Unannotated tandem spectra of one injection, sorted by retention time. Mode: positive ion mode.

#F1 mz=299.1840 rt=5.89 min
large, 20-100%:
85.102	88.076	102.091	106.085	240.267	258.282	284.295	299.183

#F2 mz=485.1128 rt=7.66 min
large, 20-100%:
485.112
small, 0-20%:
128.952

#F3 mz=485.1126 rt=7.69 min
large, 20-100%:
485.112
small, 0-20%:
90.977

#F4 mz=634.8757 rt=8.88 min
large, 20-100%:
633.150
small, 0-20%:
158.964	226.951

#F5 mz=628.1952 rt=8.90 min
large, 20-100%:
216.923	223.066	225.041	226.952	267.000	285.008	299.065	341.013	355.069	356.074

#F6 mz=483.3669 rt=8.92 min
large, 20-100%:
483.367
small, 0-20%:
80.948	184.890	228.232	283.263	481.268

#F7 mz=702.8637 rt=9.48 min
large, 20-100%:
226.952
small, 0-20%:
90.978	158.964	200.951	226.873	294.862	294.937	362.859	362.926	430.912

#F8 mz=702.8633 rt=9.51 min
large, 20-100%:
158.963	226.952
small, 0-20%:
90.976	174.952	200.952	294.863	294.941	362.854	362.924	430.840

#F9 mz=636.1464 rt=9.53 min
large, 20-100%:
90.979	158.964	226.952	294.863	636.148
small, 0-20%:
200.953	226.879	227.957	283.265	362.855

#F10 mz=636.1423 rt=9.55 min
large, 20-100%:
158.964	226.952	294.867
small, 0-20%:
90.979	184.886	200.953	216.927	226.879	362.849	636.148

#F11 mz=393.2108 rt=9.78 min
large, 20-100%:
393.209
small, 0-20%:
90.976	158.964	391.215

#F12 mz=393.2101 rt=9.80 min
large, 20-100%:
393.210
small, 0-20%:
90.977	158.963	184.886	226.951

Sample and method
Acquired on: impact
Study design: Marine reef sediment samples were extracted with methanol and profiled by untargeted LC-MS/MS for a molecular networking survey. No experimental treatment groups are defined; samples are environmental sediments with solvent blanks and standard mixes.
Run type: blank
Method: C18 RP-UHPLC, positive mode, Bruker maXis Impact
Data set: SEED Sediment Samples Dec 2018
